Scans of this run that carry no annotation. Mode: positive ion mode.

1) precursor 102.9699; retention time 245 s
{(79.017 61)  (85.028 36)  (88.022 88)  (97.027 100)}

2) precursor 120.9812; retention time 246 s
{(84.958 73)  (100.947 32)  (102.010 76)  (102.035 100)  (102.968 60)}

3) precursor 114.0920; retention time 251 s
{(96.082 4)  (114.091 100)}

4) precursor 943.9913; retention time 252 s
{(158.961 32)  (197.090 25)  (338.679 20)  (341.109 21)  (396.149 23)  (443.166 23)  (660.996 21)  (865.668 24)  (867.061 29)  (943.990 100)}

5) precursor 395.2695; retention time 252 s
{(118.087 100)  (119.087 29)  (234.008 26)  (249.152 50)  (266.103 23)  (278.183 26)  (279.195 31)  (303.190 22)  (347.186 22)  (379.988 31)}

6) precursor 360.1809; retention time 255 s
{(139.111 34)  (163.078 100)  (165.080 35)  (192.937 27)  (206.936 31)  (211.135 28)  (223.011 25)  (256.237 24)  (257.078 22)  (358.075 35)}

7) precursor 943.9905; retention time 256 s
{(223.127 11)  (275.069 10)  (293.188 13)  (498.994 9)  (641.154 9)  (666.994 9)  (870.612 13)  (898.124 10)  (940.908 9)  (943.991 100)}

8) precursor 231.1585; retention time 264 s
{(102.008 16)  (153.089 17)  (214.039 27)  (231.156 100)}

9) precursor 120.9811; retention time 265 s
{(89.058 95)  (97.027 86)  (108.895 24)  (108.931 22)  (111.042 100)}

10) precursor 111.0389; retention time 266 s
{(79.016 39)  (87.001 46)  (88.024 100)  (96.012 57)  (97.008 16)  (97.031 65)  (99.023 42)  (100.036 45)  (108.022 64)  (111.040 35)}

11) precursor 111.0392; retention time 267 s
{(74.976 44)  (79.020 100)  (87.004 60)  (90.011 43)  (91.031 33)  (97.031 66)  (99.017 54)  (111.040 61)}

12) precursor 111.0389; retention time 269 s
{(87.004 100)  (88.026 47)  (90.974 10)}

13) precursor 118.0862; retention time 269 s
{(99.953 10)  (118.086 100)}

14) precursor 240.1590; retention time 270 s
{(105.034 35)  (149.060 51)  (163.073 46)  (177.067 43)  (187.150 66)  (189.058 54)  (222.118 25)  (223.040 57)  (223.165 62)  (240.160 100)}

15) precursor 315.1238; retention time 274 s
{(147.076 46)  (149.061 100)  (150.093 67)  (163.053 40)  (195.114 27)  (203.179 37)  (214.980 31)  (264.969 32)  (283.172 39)  (297.087 32)}

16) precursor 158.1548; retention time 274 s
{(157.080 42)  (158.068 32)  (158.155 100)}

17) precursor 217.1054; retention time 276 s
{(80.946 41)  (135.075 28)  (183.103 35)  (217.105 100)}

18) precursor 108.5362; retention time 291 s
{(87.075 37)  (96.010 100)  (100.034 44)  (105.016 50)}

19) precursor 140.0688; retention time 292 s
{(86.954 33)  (102.969 85)  (113.092 38)  (121.030 81)  (122.977 45)  (140.073 100)}

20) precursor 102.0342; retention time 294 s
{(79.018 94)  (80.019 43)  (84.956 43)  (88.025 52)  (94.041 41)  (97.029 100)}

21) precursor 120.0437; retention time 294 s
{(84.961 100)  (88.035 31)  (92.056 5)  (99.001 24)  (107.020 28)}

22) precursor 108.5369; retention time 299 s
{(86.506 41)  (90.949 25)  (96.012 40)  (98.513 100)}

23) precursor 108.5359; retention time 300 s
{(87.004 26)  (97.515 55)  (98.513 100)  (106.521 37)}

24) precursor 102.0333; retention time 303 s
{(79.017 100)  (88.023 41)}

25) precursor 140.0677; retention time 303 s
{(82.021 46)  (84.957 53)  (102.972 100)  (104.966 51)  (120.977 39)}

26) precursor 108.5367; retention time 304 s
{(88.023 75)  (89.961 100)  (98.916 64)  (105.016 75)}

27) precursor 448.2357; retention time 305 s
{(90.006 25)  (98.920 27)  (133.063 74)  (134.065 44)  (158.080 23)  (171.136 28)  (225.807 32)  (297.132 100)  (298.130 26)  (370.871 26)}

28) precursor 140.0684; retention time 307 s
{(84.961 100)  (100.021 45)  (102.966 89)  (121.853 5)  (140.070 99)}

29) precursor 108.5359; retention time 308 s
{(87.001 31)  (88.537 17)  (90.523 27)  (97.515 24)  (98.512 100)  (98.626 9)  (98.740 10)  (98.912 9)  (99.528 26)}

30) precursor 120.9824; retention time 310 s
{(79.019 52)  (90.523 100)  (99.531 100)  (108.533 55)}

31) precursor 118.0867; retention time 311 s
{(102.388 11)  (118.087 100)}

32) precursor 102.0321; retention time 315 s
{(79.016 100)  (85.980 28)  (86.010 4)  (86.067 18)  (88.023 91)  (91.031 48)  (97.029 46)}

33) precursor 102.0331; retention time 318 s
{(85.068 51)  (88.025 85)  (95.866 25)  (97.029 100)}

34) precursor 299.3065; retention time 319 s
{(109.103 48)  (162.997 41)  (213.005 43)  (228.236 44)  (280.267 68)  (282.286 24)  (283.149 42)  (283.276 25)  (284.287 21)  (299.310 100)}

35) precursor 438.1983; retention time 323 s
{(140.065 75)  (154.097 69)  (229.147 80)  (290.911 90)  (303.135 65)  (313.171 70)  (345.828 100)  (347.279 59)  (400.199 56)  (412.864 68)}

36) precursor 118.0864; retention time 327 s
{(100.046 14)  (118.087 100)}

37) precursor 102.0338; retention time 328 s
{(79.016 100)  (88.024 65)  (90.525 43)  (99.530 51)}

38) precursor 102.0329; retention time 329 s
{(79.017 56)  (88.025 100)  (97.008 29)  (97.027 34)  (98.030 31)}

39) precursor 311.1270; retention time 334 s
{(101.060 19)  (140.969 19)  (142.937 25)  (212.179 28)  (225.114 18)  (231.213 17)  (291.196 17)  (294.274 21)  (295.114 22)  (311.126 100)}

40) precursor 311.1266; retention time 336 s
{(97.098 30)  (142.942 43)  (164.159 29)  (234.106 34)  (244.857 33)  (275.233 33)  (292.154 30)  (292.201 33)  (296.283 32)  (311.128 100)}

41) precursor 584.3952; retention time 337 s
{(95.085 7)  (284.190 100)  (284.243 8)  (285.189 15)  (285.240 6)  (286.181 11)  (301.262 7)  (337.115 6)  (373.183 8)  (494.541 7)}

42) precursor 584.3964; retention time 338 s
{(282.991 10)  (284.189 100)  (284.238 9)  (285.194 9)  (290.308 9)  (296.177 11)  (301.218 16)  (302.139 10)  (311.130 8)  (341.124 12)}

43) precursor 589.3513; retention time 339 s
{(120.957 20)  (171.100 22)  (287.935 23)  (289.145 100)  (289.181 29)  (306.173 29)  (321.146 21)  (359.181 21)  (457.100 22)  (570.880 22)}

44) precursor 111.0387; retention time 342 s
{(87.005 65)  (88.026 42)  (92.982 33)  (97.030 48)  (99.088 100)  (100.028 43)  (101.009 19)}

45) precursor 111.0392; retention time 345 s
{(88.023 100)  (96.006 81)  (99.015 96)  (99.931 30)  (109.032 66)}

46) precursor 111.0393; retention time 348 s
{(74.973 84)  (97.030 84)  (99.015 100)  (108.974 25)}

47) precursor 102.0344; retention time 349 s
{(79.019 65)  (88.023 100)  (97.028 85)  (100.032 85)}

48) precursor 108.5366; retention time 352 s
{(75.281 5)  (89.507 37)  (97.514 43)  (98.511 100)  (99.316 14)  (99.490 9)  (100.013 62)  (100.128 23)  (102.262 5)}

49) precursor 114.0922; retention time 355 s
{(78.671 16)  (114.092 100)}

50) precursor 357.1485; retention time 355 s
{(107.084 19)  (201.164 35)  (206.057 25)  (213.136 30)  (263.157 35)  (322.313 31)  (332.209 42)  (355.151 100)  (355.278 23)  (357.152 86)}

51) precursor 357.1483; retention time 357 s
{(171.144 28)  (199.127 21)  (207.117 20)  (297.804 29)  (323.259 24)  (332.202 22)  (335.311 21)  (337.159 24)  (355.151 26)  (357.146 100)}

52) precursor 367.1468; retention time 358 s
{(216.961 40)  (219.928 48)  (252.152 46)  (259.156 56)  (262.177 39)  (279.172 48)  (287.188 98)  (289.198 42)  (323.202 45)  (367.144 100)}

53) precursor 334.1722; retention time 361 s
{(97.016 9)  (149.062 24)  (149.084 14)  (163.074 11)  (180.114 10)  (253.216 100)  (253.255 11)  (254.216 28)  (289.144 11)  (319.283 10)}

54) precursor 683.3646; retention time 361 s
{(155.100 16)  (254.214 17)  (355.152 100)  (356.154 16)  (357.149 14)  (393.124 14)  (403.255 13)  (419.199 16)  (567.002 14)  (681.292 16)}

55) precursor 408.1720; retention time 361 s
{(225.147 37)  (229.195 42)  (243.211 40)  (261.167 38)  (279.185 59)  (323.230 44)  (353.878 39)  (367.147 100)  (369.151 42)  (401.138 47)}

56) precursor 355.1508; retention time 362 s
{(91.052 21)  (97.012 22)  (137.132 18)  (142.940 32)  (181.094 17)  (229.078 21)  (239.096 16)  (263.057 23)  (335.158 18)  (355.153 100)}

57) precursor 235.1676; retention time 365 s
{(90.974 28)  (145.092 78)  (179.109 100)  (217.136 55)  (218.154 48)}

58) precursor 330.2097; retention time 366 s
{(97.102 100)  (141.125 74)  (149.057 97)  (149.073 62)  (185.135 65)  (200.046 60)  (295.288 50)  (303.190 75)  (309.096 54)  (313.177 60)}

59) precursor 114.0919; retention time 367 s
{(90.999 23)  (114.091 100)}

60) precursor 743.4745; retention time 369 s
{(107.068 73)  (275.258 76)  (276.265 20)  (289.286 20)  (292.289 63)  (293.294 34)  (355.215 58)  (372.241 100)  (399.179 40)  (676.076 19)}

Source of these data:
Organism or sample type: Homo sapiens
Mass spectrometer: maXis
Material: skin swab, Armpit
Method: C18 positive ESI, maXis Q-TOF
Clinical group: healthy
Treatment: personal products resumed
Time: week 9
Data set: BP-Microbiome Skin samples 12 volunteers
